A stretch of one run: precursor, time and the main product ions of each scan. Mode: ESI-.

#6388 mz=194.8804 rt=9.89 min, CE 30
strong (>30%): 96.9589

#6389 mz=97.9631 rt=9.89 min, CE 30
strong (>30%): 80.9555

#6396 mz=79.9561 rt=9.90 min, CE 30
strong (>30%): 79.9561
weak (<5%): 70.0102 70.6168 74.0378

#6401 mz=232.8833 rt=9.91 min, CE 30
strong (>30%): 96.9589

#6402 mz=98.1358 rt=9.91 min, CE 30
strong (>30%): 80.9556 81.9519
medium (5-30%): 80.9604

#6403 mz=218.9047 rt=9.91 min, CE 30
strong (>30%): 96.9589 98.9548
medium (5-30%): 98.9629 216.0443 218.9057

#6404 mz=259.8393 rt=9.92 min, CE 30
strong (>30%): 179.8820
medium (5-30%): 259.8393

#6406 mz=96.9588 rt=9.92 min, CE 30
strong (>30%): 96.9589
medium (5-30%): 79.9561

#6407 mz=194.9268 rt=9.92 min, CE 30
strong (>30%): 96.9589

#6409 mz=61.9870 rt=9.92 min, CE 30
strong (>30%): 61.9870

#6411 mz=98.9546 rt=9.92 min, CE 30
strong (>30%): 98.9548
medium (5-30%): 81.9519
weak (<5%): 81.9606

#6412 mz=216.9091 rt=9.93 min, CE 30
strong (>30%): 96.9589
medium (5-30%): 216.9093

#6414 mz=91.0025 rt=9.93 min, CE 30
strong (>30%): 88.0212

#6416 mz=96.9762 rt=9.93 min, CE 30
strong (>30%): 79.9561
medium (5-30%): 78.9579

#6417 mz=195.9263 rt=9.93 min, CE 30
strong (>30%): 96.9589 97.9579

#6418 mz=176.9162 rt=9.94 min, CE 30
strong (>30%): 96.9589
weak (<5%): 176.9161

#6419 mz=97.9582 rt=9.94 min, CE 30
strong (>30%): 97.9579
medium (5-30%): 80.9556
weak (<5%): 53.9774 85.8832

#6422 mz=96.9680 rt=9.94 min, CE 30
strong (>30%): 79.9561
medium (5-30%): 78.9578

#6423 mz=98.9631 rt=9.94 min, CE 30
strong (>30%): 81.9519 98.9630

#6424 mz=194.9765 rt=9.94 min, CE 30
strong (>30%): 96.9589

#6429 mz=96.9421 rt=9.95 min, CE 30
strong (>30%): 79.9561
medium (5-30%): 78.9578

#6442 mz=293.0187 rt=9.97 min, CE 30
strong (>30%): 96.9590 131.0812
medium (5-30%): 61.9871 68.0211 240.1150 287.8425

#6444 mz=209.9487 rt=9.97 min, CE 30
strong (>30%): 61.9870 209.9487

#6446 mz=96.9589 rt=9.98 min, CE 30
strong (>30%): 96.9589
medium (5-30%): 78.9578 79.9561

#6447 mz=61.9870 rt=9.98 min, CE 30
strong (>30%): 61.9870

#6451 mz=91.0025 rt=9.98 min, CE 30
strong (>30%): 65.2091

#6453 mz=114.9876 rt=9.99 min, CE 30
strong (>30%): 102.9876
medium (5-30%): 86.9926

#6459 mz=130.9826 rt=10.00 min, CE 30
strong (>30%): 83.1218 94.6897

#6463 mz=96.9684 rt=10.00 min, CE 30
strong (>30%): 78.9578 79.9561

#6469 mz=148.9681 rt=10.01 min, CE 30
strong (>30%): 61.9870

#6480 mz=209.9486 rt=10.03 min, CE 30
strong (>30%): 61.9871 209.9488

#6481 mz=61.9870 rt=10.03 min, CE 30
strong (>30%): 61.9870

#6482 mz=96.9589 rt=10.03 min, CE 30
strong (>30%): 96.9589
medium (5-30%): 78.9578 79.9561

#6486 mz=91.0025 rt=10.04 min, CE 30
strong (>30%): 61.6946 66.0886 67.7244 86.6358

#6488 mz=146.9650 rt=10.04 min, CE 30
strong (>30%): 61.9871

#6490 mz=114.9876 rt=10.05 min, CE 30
strong (>30%): 102.9876
medium (5-30%): 86.9926

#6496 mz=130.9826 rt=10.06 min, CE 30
strong (>30%): 63.9301 69.2904 72.2742

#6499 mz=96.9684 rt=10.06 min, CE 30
strong (>30%): 78.9578
medium (5-30%): 79.9561

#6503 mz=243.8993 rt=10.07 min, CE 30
strong (>30%): 61.9870 197.9059 243.8994
medium (5-30%): 175.9678

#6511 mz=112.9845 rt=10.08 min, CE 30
strong (>30%): 51.7238 52.6779 62.4871 84.1362 104.5503

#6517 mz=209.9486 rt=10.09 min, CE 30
strong (>30%): 61.9870 209.9487

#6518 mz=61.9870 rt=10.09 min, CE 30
strong (>30%): 61.9870

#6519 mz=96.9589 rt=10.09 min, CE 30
strong (>30%): 78.9578 96.9589
medium (5-30%): 79.9560

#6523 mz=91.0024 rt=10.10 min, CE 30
strong (>30%): 59.3834 61.2195 62.1601 70.6846 82.1587

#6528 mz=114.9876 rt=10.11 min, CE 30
strong (>30%): 102.9876
medium (5-30%): 86.9927

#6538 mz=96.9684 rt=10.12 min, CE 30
strong (>30%): 78.9578
medium (5-30%): 79.9561

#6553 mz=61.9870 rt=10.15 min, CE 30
strong (>30%): 61.9870

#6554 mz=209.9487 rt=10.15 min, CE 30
strong (>30%): 61.9870 209.9487

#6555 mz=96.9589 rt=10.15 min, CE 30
strong (>30%): 78.9578 96.9589
medium (5-30%): 79.9561

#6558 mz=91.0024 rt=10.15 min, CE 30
strong (>30%): 83.9423 85.0388

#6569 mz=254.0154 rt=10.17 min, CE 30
strong (>30%): 61.9870

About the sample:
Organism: Arabidopsis thaliana
Acquired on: Thermo Q Exactive HF hybrid Orbitrap
Method: HILIC amide, negative mode
Material: plant tissue
Title: Arabidopsis Nit1 knockout metabolomics
